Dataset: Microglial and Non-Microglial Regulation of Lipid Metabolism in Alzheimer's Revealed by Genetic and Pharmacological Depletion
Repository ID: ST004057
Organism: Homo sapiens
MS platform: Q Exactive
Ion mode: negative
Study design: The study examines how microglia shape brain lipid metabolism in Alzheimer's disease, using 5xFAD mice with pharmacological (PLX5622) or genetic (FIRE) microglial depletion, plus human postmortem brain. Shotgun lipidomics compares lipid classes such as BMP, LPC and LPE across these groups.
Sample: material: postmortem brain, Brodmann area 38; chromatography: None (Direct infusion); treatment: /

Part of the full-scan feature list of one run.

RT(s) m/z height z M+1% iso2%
82 840.559 3.7e5 1 36 -
82 774.538 3.7e5 - - -
82 710.426 2.8e5 - - -
82 913.573 2.5e5 - - -
82 903.634 2.5e5 1 39 -
82 738.997 2.4e5 - - -
82 725.989 2.3e5 2 99 -
82 808.506 2.2e5 - - -
82 833.510 2.1e5 - - -
82 836.571 2.1e5 1 56 -
82 748.520 2.0e5 - - -
82 834.577 1.9e5 - - -
82 773.526 1.9e5 - - -
82 915.489 1.9e5 - - -
82 751.540 1.8e5 - - -
82 776.554 1.7e5 - - -
82 601.510 1.7e5 - - -
82 917.650 1.6e5 - - -
82 802.553 1.6e5 - - -
82 886.598 1.5e5 - - -
82 602.504 1.4e5 - - -
82 785.546 1.3e5 1 54 -
82 764.517 9.7e4 - - -
82 844.555 8.2e4 - - -
82 720.511 7.8e4 - - -
82 758.490 7.3e4 - - -
82 603.123 7.2e4 - - -
82 742.532 7.1e4 - - -
82 688.292 6.7e4 - - -
82 565.534 6.5e4 - - -
82 844.635 6.3e4 - - -
82 743.435 6.2e4 - - -
82 600.489 6.2e4 - - -
82 593.868 6.2e4 - - -
82 850.515 5.9e4 - - -
82 736.434 5.5e4 - - -
82 936.929 5.4e4 - - -
83 761.509 1.5e5 - - -
83 804.510 1.3e5 - - -
83 747.472 1.2e5 2 90 -
83 818.526 1.2e5 - - -
83 558.962 7.7e4 - - -
83 744.548 7.2e4 - - -
83 570.335 6.3e4 - - -
83 752.553 5.9e4 - - -
83 617.365 5.3e4 - - -
84 836.529 3.8e6 1 30 -
84 920.642 1.4e5 - - -
84 979.556 1.4e5 - - -
84 588.274 1.1e5 1 47 -
84 784.507 7.7e4 - - -
84 780.524 5.8e4 - - -
85 787.525 9.6e5 - - -
85 748.469 3.7e5 - - -
85 863.557 3.5e5 1 56 -
85 815.557 3.3e5 - - -
85 695.471 2.4e5 - - -
85 809.546 2.1e5 1 26 -
85 726.537 2.0e5 - - -
85 881.510 1.9e5 - - -
85 739.500 1.8e5 - - -
85 867.587 1.8e5 - - -
85 768.524 1.7e5 - - -
85 862.548 1.5e5 - - -
85 914.576 1.4e5 - - -
85 941.797 1.3e5 1 75 -
85 891.636 1.3e5 - - -
85 859.521 1.2e5 - - -
85 797.525 1.2e5 - - -
85 835.581 1.2e5 - - -
85 975.773 1.1e5 - - -
85 765.561 1.0e5 - - -
85 916.844 9.5e4 - - -
85 594.374 9.4e4 - - -
85 856.503 8.6e4 - - -
85 991.519 7.4e4 - - -
85 746.481 7.2e4 - - -
85 591.224 6.7e4 - - -
85 562.259 6.7e4 - - -
85 672.875 6.4e4 - - -
85 678.458 5.6e4 - - -
85 831.530 5.5e4 - - -
85 579.273 5.3e4 - - -
85 650.397 7.3e4 - - -
87 902.631 4.5e5 - - -
87 722.508 7.1e4 - - -
87 587.497 6.9e4 - - -
87 766.509 6.1e4 - - -
87 738.494 2.8e5 - - -
87 624.948 1.2e5 - - -
87 776.502 6.7e4 - - -
87 800.926 5.7e4 - - -
89 598.491 1.8e5 1 40 -
89 574.952 6.8e4 - - -
89 887.547 1.3e6 - - -
89 619.410 6.2e5 1 32 -
89 884.529 4.1e5 - - -
89 784.542 2.5e5 - - -
89 735.472 1.7e5 - - -
89 578.269 1.4e5 - - -
